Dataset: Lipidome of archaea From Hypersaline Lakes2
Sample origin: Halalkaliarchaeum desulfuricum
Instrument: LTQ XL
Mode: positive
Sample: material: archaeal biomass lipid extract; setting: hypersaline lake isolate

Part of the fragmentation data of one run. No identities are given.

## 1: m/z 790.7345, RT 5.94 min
```text
(175.1573,9)
(233.1593,15)
(291.1358,12)
(349.1947,12)
(407.2821,12)
(425.3522,4)
(465.1894,10)
(483.4635,3)
(523.2798,8)
(581.3498,3)
(773.5267,100)
(774.4964,33)
```

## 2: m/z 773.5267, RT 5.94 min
```text
(175.1548,54)
(217.2438,7)
(233.0923,100)
(234.2288,7)
(291.3069,86)
(349.2574,69)
(350.2751,6)
(367.3499,23)
(407.2684,56)
(408.2534,10)
(425.4047,18)
(465.2944,45)
(466.3970,9)
(483.4055,46)
(523.2588,41)
(541.4750,18)
(581.3916,16)
(599.5181,19)
(639.4323,20)
(657.3613,7)
(697.2565,6)
(715.4281,19)
```

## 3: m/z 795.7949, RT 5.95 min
```text
(775.9029,5)
(776.5120,21)
(777.4556,5)
(793.7065,100)
```

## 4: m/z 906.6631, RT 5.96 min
```text
(233.0871,20)
(291.1823,18)
(349.0998,14)
(407.1799,16)
(465.2117,12)
(483.3469,4)
(523.1084,10)
(541.4421,4)
(581.2700,7)
(599.4568,3)
(639.2676,6)
(697.2959,4)
(715.5828,4)
(889.4982,100)
(890.5372,39)
```

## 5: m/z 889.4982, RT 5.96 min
```text
(231.0865,13)
(233.2260,100)
(291.3049,99)
(349.1604,85)
(350.2253,9)
(407.1679,82)
(465.3618,87)
(466.3254,8)
(483.3697,16)
(523.1617,58)
(524.1030,8)
(541.5084,32)
(581.3491,40)
(582.2927,8)
(599.5549,16)
(639.2858,28)
(697.0883,9)
(715.5566,10)
(756.3278,10)
(773.7604,8)
(831.5099,30)
(832.7324,18)
```

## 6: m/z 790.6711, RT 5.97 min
```text
(175.1278,9)
(233.1320,15)
(291.2408,10)
(349.1717,11)
(367.3544,4)
(407.2406,11)
(425.4164,3)
(465.3242,13)
(483.4386,4)
(523.2274,6)
(773.5201,100)
(774.6061,36)
```

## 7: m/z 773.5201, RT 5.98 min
```text
(175.1744,79)
(233.1216,100)
(234.0902,11)
(291.2692,92)
(349.2767,96)
(367.4104,22)
(407.1432,96)
(408.0768,13)
(425.4100,36)
(465.2936,61)
(466.3827,13)
(483.3132,30)
(522.6541,11)
(523.3029,52)
(524.2048,14)
(541.3728,19)
(581.3601,25)
(599.5676,18)
(639.3306,14)
(657.4942,13)
(715.5002,27)
(716.5351,13)
```

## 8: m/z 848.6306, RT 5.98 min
```text
(175.1784,7)
(233.2293,16)
(291.1740,13)
(349.1627,14)
(407.1478,15)
(408.1105,3)
(425.4783,3)
(465.2658,12)
(483.4134,5)
(523.2049,9)
(541.3875,4)
(581.4016,5)
(831.4985,100)
(832.5004,38)
```

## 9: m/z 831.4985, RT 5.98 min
```text
(175.1180,35)
(217.2337,15)
(291.1898,100)
(349.1362,78)
(367.3652,18)
(407.1360,81)
(425.4815,33)
(465.2153,75)
(466.3112,17)
(483.4684,33)
(523.1959,84)
(541.5719,19)
(581.2698,26)
(599.3940,27)
(638.9028,19)
(639.5054,16)
(657.5604,14)
(697.4709,23)
(715.6306,12)
(773.3568,51)
(774.4570,20)
(813.2863,16)
```

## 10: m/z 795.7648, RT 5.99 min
```text
(776.3173,26)
(777.4832,4)
(793.7380,100)
```

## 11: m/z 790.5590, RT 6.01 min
```text
(175.1990,8)
(233.0977,14)
(291.0966,12)
(349.1889,12)
(407.2527,9)
(465.2420,9)
(483.4810,4)
(523.2764,6)
(581.1950,4)
(773.5106,100)
(774.5527,27)
```

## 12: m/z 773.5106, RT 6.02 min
```text
(175.1680,79)
(231.1563,18)
(233.1421,100)
(234.2486,8)
(291.1632,95)
(292.2133,14)
(309.3373,14)
(349.1274,87)
(350.0791,9)
(367.3130,22)
(407.2021,84)
(425.3931,28)
(465.1697,61)
(466.2247,14)
(483.4861,54)
(523.2536,55)
(524.2493,13)
(541.4005,28)
(581.4207,30)
(599.3773,11)
(639.3000,22)
(715.3542,23)
```

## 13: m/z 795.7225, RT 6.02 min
```text
(776.5594,20)
(777.5754,7)
(778.6761,5)
(793.7064,100)
```

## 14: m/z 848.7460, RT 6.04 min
```text
(175.1026,7)
(233.1217,19)
(291.1094,12)
(348.6642,3)
(349.2932,12)
(407.1498,15)
(465.4071,10)
(483.4699,4)
(523.1503,8)
(541.4116,3)
(581.2303,6)
(639.4194,3)
(831.4056,100)
(832.5228,39)
```

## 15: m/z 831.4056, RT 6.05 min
```text
(175.1546,56)
(231.1495,16)
(233.2106,74)
(291.2192,100)
(349.1743,77)
(350.1057,11)
(367.4083,20)
(407.2880,62)
(425.2361,19)
(465.1160,66)
(466.2571,17)
(483.5226,29)
(523.2987,49)
(541.4218,23)
(581.2648,40)
(582.2184,10)
(599.5139,22)
(639.5095,21)
(697.2111,13)
(715.3521,10)
(773.5628,19)
(813.3291,13)
```

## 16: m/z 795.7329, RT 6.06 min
```text
(775.8812,5)
(776.6104,14)
(777.5726,5)
(793.5891,100)
```

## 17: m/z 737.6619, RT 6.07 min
```text
(406.3927,8)
(700.4949,5)
(718.4786,12)
(719.5851,4)
(735.6292,100)
```

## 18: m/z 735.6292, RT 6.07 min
```text
(735.5860,100)
```

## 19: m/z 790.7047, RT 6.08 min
```text
(175.2163,8)
(233.1781,15)
(291.0854,13)
(349.1757,12)
(407.4067,13)
(425.4033,3)
(465.1875,11)
(483.5104,5)
(523.3178,8)
(581.2634,5)
(773.4793,100)
(774.4845,37)
(788.5436,5)
```

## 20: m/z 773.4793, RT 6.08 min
```text
(175.0499,79)
(233.1574,100)
(291.0999,92)
(292.2050,9)
(349.2551,79)
(350.1901,9)
(367.4307,23)
(407.1942,69)
(408.0807,9)
(425.3854,32)
(465.0974,73)
(466.1134,10)
(483.5154,36)
(484.3670,15)
(523.1517,41)
(541.4589,25)
(581.4077,32)
(599.3996,26)
(639.3813,16)
(657.4861,16)
(715.4907,21)
(754.9667,10)
```

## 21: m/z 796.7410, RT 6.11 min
```text
(794.9891,100)
```

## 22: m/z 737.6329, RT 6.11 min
```text
(406.4114,7)
(700.5978,3)
(718.3784,19)
(719.5600,4)
(735.5624,100)
```

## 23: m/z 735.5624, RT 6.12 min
```text
(425.5047,55)
(566.3806,25)
(675.8092,100)
(718.4998,47)
```

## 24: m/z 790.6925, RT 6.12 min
```text
(175.1637,8)
(233.1632,17)
(291.2078,14)
(349.1191,14)
(406.5002,12)
(407.3303,13)
(425.3657,5)
(465.1740,11)
(483.3604,6)
(523.1909,9)
(581.4793,4)
(715.5084,4)
(773.4066,100)
(774.4833,39)
(788.6526,7)
```

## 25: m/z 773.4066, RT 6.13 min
```text
(175.1585,64)
(233.1776,100)
(291.2279,63)
(292.0562,14)
(349.2197,64)
(350.1486,5)
(367.3621,18)
(407.0577,58)
(425.5151,21)
(465.2759,49)
(483.3896,19)
(523.3118,43)
(541.2946,15)
(542.5123,6)
(581.0693,17)
(582.4097,7)
(599.4245,6)
(639.4808,7)
(657.4644,11)
(715.4931,28)
(755.3425,10)
(771.7938,11)
```

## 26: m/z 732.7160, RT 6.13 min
```text
(175.1045,10)
(233.1393,13)
(291.1994,10)
(349.1864,10)
(407.1605,11)
(425.4246,4)
(465.2460,8)
(523.3060,3)
(657.4692,3)
(715.5092,100)
(716.4672,36)
```

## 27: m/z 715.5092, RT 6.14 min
```text
(175.1663,58)
(231.1845,10)
(233.1556,100)
(234.1155,12)
(291.1700,74)
(292.2130,7)
(309.3375,10)
(349.2005,70)
(350.3013,10)
(367.2950,28)
(407.2729,58)
(408.3626,11)
(425.3386,36)
(465.2255,52)
(466.2365,7)
(483.3481,20)
(523.1521,23)
(541.4838,12)
(581.4035,14)
(599.4260,8)
(639.2131,8)
(657.5176,20)
```

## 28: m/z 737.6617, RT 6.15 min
```text
(353.3373,6)
(406.4631,8)
(407.3994,4)
(700.7171,7)
(717.7464,4)
(718.5042,12)
(719.6121,6)
(735.5895,100)
```

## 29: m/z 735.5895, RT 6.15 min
```text
(535.2310,29)
(675.6370,100)
(680.5769,26)
```

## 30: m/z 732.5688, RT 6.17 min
```text
(175.1603,10)
(233.1137,12)
(291.2047,11)
(349.0750,11)
(407.1209,10)
(425.4739,5)
(465.2560,8)
(483.4440,3)
(523.2955,3)
(715.4938,100)
(716.5419,31)
```

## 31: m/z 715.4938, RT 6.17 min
```text
(173.2188,9)
(175.0297,82)
(233.2886,100)
(291.2540,77)
(309.2765,12)
(349.1234,77)
(350.3057,7)
(367.3347,36)
(407.2265,62)
(408.2811,13)
(425.3060,23)
(465.2090,52)
(466.3090,9)
(483.2873,30)
(523.1149,23)
(541.4803,25)
(542.6185,7)
(581.4467,11)
(599.3106,7)
(639.3037,7)
(657.4333,31)
(697.2706,12)
```

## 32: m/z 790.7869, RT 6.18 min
```text
(175.0693,10)
(233.1808,16)
(291.1832,13)
(349.1265,12)
(350.2127,3)
(367.3135,3)
(406.4708,12)
(407.2859,13)
(425.4556,4)
(465.1959,9)
(483.4048,4)
(523.1809,6)
(581.2805,5)
(715.5152,3)
(773.4369,100)
(774.4969,37)
(788.6990,4)
```

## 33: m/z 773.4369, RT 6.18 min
```text
(175.1348,70)
(231.0830,12)
(233.1873,100)
(291.1610,81)
(349.2112,62)
(350.2431,12)
(367.4405,17)
(407.1747,52)
(408.2037,11)
(425.3957,38)
(465.1719,57)
(466.3715,10)
(483.4320,18)
(523.3189,29)
(524.4136,10)
(541.5071,20)
(581.1815,15)
(599.5359,13)
(639.2634,11)
(715.4363,29)
(770.5895,12)
(771.6431,13)
```

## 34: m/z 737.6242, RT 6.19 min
```text
(353.2390,2)
(406.4536,3)
(407.4492,1)
(467.1031,1)
(481.0970,1)
(653.5137,1)
(700.5820,1)
(701.8467,1)
(717.7964,1)
(718.4362,4)
(719.5453,2)
(720.8444,1)
(735.5994,17)
(737.6324,100)
```

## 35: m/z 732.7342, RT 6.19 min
```text
(175.1598,8)
(233.1000,11)
(291.2186,11)
(349.1741,10)
(367.3759,3)
(407.1942,9)
(425.3409,4)
(465.2362,8)
(523.2144,5)
(715.4935,100)
(716.5164,33)
```

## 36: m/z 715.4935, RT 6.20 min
```text
(173.0763,8)
(175.1995,73)
(231.1988,16)
(233.1969,100)
(234.2339,9)
(291.1143,85)
(292.2025,10)
(309.3066,10)
(349.1871,71)
(350.3646,8)
(367.3778,30)
(407.1974,70)
(425.4265,31)
(465.2313,56)
(466.2659,11)
(483.4631,21)
(523.2768,28)
(541.4941,17)
(581.2138,8)
(599.5493,15)
(657.4676,27)
(658.5966,8)
```

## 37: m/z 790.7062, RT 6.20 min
```text
(175.2025,11)
(233.1718,15)
(291.1079,11)
(349.1452,11)
(406.4868,13)
(407.2979,11)
(425.4056,4)
(465.2092,11)
(483.4361,4)
(523.2647,7)
(581.2280,4)
(715.4731,3)
(773.4960,100)
(774.4784,34)
(788.6003,3)
```

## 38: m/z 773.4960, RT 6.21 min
```text
(159.1954,11)
(175.1741,57)
(230.9953,15)
(233.1248,100)
(291.1784,60)
(349.1655,71)
(350.3162,14)
(367.3195,26)
(407.2813,64)
(408.2466,11)
(425.3873,33)
(465.2560,65)
(483.4432,36)
(523.3177,54)
(524.2796,10)
(541.3454,23)
(581.3642,35)
(599.4569,15)
(639.1929,15)
(715.3635,24)
(770.5336,12)
(771.6540,25)
```

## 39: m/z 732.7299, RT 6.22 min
```text
(175.1034,10)
(233.1379,13)
(291.1699,12)
(349.2403,11)
(407.1371,11)
(425.3817,4)
(465.1750,8)
(523.1941,4)
(657.4503,3)
(715.4049,100)
(716.4573,34)
```

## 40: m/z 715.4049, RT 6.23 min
```text
(173.2000,10)
(175.1557,53)
(233.1347,100)
(291.1478,70)
(292.2286,8)
(309.2933,9)
(349.1154,60)
(350.2968,9)
(367.2720,31)
(407.1957,52)
(408.3506,8)
(425.2502,26)
(465.0958,49)
(466.1236,7)
(483.3971,28)
(523.4360,25)
(541.4477,14)
(581.3489,17)
(639.1634,7)
(657.4626,28)
(658.5256,9)
(697.4440,8)
```

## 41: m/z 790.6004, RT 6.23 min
```text
(175.1585,8)
(233.1311,15)
(291.1984,12)
(349.1313,12)
(406.3398,13)
(407.3113,15)
(465.3116,8)
(483.4348,3)
(523.2589,7)
(581.2693,5)
(773.3971,100)
(774.4879,35)
(788.5841,4)
```

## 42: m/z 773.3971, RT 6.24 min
```text
(175.1466,68)
(231.2504,11)
(233.1318,93)
(291.2025,89)
(309.2612,11)
(349.2282,79)
(367.3075,28)
(407.1747,100)
(425.3795,39)
(465.2261,70)
(466.2299,17)
(483.4612,33)
(523.2286,54)
(541.3917,36)
(581.3347,18)
(599.4568,19)
(639.3229,15)
(657.4780,10)
(715.5801,33)
(755.6402,17)
(770.6543,21)
(771.6896,11)
```

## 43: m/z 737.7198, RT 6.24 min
```text
(353.3655,15)
(406.4062,25)
(653.3096,5)
(677.5504,5)
(679.5245,11)
(700.5866,16)
(701.5160,7)
(717.8508,15)
(718.4973,36)
(719.5036,12)
(720.4499,10)
(721.6134,10)
(735.5809,100)
```

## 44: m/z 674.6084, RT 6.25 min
```text
(175.0669,7)
(233.1440,9)
(291.1039,10)
(349.2924,8)
(367.3497,4)
(407.2644,8)
(465.2899,3)
(657.5081,100)
(658.4622,31)
```

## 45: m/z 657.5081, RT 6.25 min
```text
(173.1237,8)
(175.0833,80)
(231.0629,12)
(233.1295,100)
(234.2213,7)
(291.1479,88)
(292.2242,11)
(309.2278,22)
(349.1364,83)
(350.3194,9)
(367.3814,37)
(406.6677,14)
(407.3013,60)
(425.3554,25)
(426.5077,8)
(465.2422,35)
(483.3651,20)
(523.1445,18)
(541.4968,11)
(581.3941,7)
(599.4107,31)
(600.5052,12)
```

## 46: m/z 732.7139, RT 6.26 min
```text
(175.1584,9)
(233.1230,10)
(291.1259,11)
(349.0974,10)
(367.3715,3)
(407.1298,10)
(425.4274,4)
(465.2269,9)
(523.2136,4)
(715.5266,100)
(716.5052,35)
```

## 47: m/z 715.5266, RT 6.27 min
```text
(159.1189,10)
(175.1776,91)
(233.1275,92)
(234.1248,9)
(291.1998,100)
(292.2354,9)
(309.2679,13)
(349.1970,68)
(367.2565,25)
(407.1113,82)
(408.1618,17)
(425.5080,39)
(465.2910,51)
(483.3600,31)
(523.1976,30)
(541.4679,21)
(581.3790,17)
(599.5416,16)
(639.4786,11)
(657.5200,37)
(658.5784,10)
(697.4686,9)
```

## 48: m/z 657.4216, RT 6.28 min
```text
(173.0766,9)
(175.1835,84)
(217.0284,7)
(231.0596,8)
(233.0960,100)
(234.2231,7)
(291.0401,80)
(292.2443,8)
(309.3545,23)
(349.2040,60)
(350.2507,12)
(367.3788,48)
(407.1817,66)
(408.2991,10)
(425.3341,38)
(465.1794,34)
(483.4016,24)
(523.2848,10)
(541.4786,16)
(581.1905,6)
(599.3969,32)
(639.5746,7)
```

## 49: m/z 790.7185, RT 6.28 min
```text
(175.1278,10)
(233.1435,16)
(291.1598,13)
(349.1960,13)
(407.3875,12)
(425.4443,4)
(465.2628,12)
(483.3218,3)
(523.2593,6)
(581.2021,4)
(715.4914,4)
(772.8959,5)
(773.5247,100)
(774.6319,36)
(788.6706,5)
```

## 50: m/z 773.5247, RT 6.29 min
```text
(175.2229,77)
(231.1533,11)
(233.2254,91)
(291.1215,100)
(349.1276,89)
(367.1613,20)
(407.2158,94)
(425.3555,45)
(465.0822,69)
(466.4307,13)
(483.4791,25)
(523.2289,49)
(541.3174,32)
(581.3841,26)
(599.5389,17)
(639.3672,17)
(657.3274,16)
(715.4764,36)
(716.5906,16)
(755.0598,20)
(770.5820,12)
(771.6830,11)
```

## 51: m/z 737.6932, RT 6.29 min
```text
(353.3848,15)
(406.4910,23)
(407.4858,7)
(653.4551,5)
(677.7153,8)
(679.6977,14)
(700.6442,5)
(701.5714,6)
(717.7337,21)
(718.4608,53)
(719.5155,20)
(720.8066,12)
(721.7075,9)
(735.6365,100)
```

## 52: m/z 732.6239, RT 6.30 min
```text
(175.1536,8)
(233.2628,11)
(291.1624,10)
(349.2601,9)
(367.4258,3)
(407.1223,12)
(425.3821,5)
(465.2504,8)
(523.3571,4)
(657.6003,4)
(715.3802,100)
(716.4995,35)
```

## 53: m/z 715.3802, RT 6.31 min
```text
(159.2080,10)
(173.1652,7)
(175.1369,82)
(233.2116,100)
(234.2249,9)
(251.2613,6)
(291.1200,83)
(292.2998,7)
(349.0876,65)
(367.3759,36)
(407.1402,74)
(408.2751,11)
(425.4404,32)
(465.1813,51)
(466.1565,7)
(483.4340,29)
(523.1798,30)
(541.4061,19)
(581.3083,10)
(599.4597,10)
(657.5308,43)
(658.5087,7)
```

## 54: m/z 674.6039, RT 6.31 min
```text
(175.1531,6)
(233.1775,11)
(291.1402,9)
(349.0689,8)
(367.2790,4)
(407.2674,8)
(465.2688,4)
(657.3858,100)
(658.4853,33)
```

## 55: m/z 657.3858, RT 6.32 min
```text
(159.0029,10)
(173.0378,9)
(175.1532,82)
(231.1897,9)
(233.1343,100)
(234.1555,8)
(291.1684,74)
(309.2929,26)
(349.1712,79)
(350.2164,7)
(367.2619,29)
(368.4133,7)
(407.1410,73)
(408.2506,10)
(425.4967,31)
(465.3065,34)
(483.4618,29)
(523.2441,10)
(541.4747,10)
(581.2915,7)
(599.4161,41)
(600.4866,9)
```

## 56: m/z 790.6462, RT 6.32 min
```text
(175.1855,9)
(233.2696,14)
(291.1771,10)
(349.2022,11)
(367.3196,3)
(406.4476,16)
(407.2655,17)
(425.2552,4)
(465.1865,9)
(483.3962,4)
(523.2271,6)
(581.2663,4)
(715.4519,3)
(773.4855,100)
(774.4739,30)
(788.5452,4)
```

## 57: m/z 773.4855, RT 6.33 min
```text
(175.1569,97)
(233.1721,100)
(291.1708,96)
(292.2206,13)
(349.2318,77)
(350.2781,14)
(367.2789,17)
(407.1608,93)
(408.2365,13)
(425.3695,62)
(465.1696,57)
(466.2551,25)
(483.3738,29)
(523.2669,46)
(541.5164,22)
(581.3401,29)
(599.6539,24)
(639.2881,24)
(715.4854,40)
(755.4006,19)
(756.3680,11)
(771.6075,15)
```

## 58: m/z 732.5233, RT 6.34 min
```text
(175.1335,9)
(233.1141,11)
(291.1256,11)
(349.1273,11)
(367.3788,3)
(407.1387,12)
(425.3903,5)
(465.1766,7)
(483.4493,4)
(523.2735,5)
(657.5713,3)
(715.3898,100)
(716.5010,32)
```

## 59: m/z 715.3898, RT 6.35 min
```text
(173.0768,6)
(175.1522,62)
(217.1080,6)
(231.1492,7)
(233.2292,100)
(234.2720,4)
(291.2109,81)
(309.2803,13)
(349.3079,66)
(367.3665,23)
(407.2809,61)
(408.1394,7)
(425.2708,32)
(426.4492,9)
(465.2350,55)
(466.1317,7)
(483.5258,18)
(523.3205,35)
(541.4832,21)
(581.3275,7)
(599.4449,10)
(657.4800,27)
```

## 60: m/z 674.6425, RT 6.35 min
```text
(175.1799,7)
(233.1610,9)
(291.1144,10)
(349.1906,10)
(367.3225,5)
(407.1617,10)
(425.3478,3)
(465.2227,4)
(657.4315,100)
(658.5770,35)
```
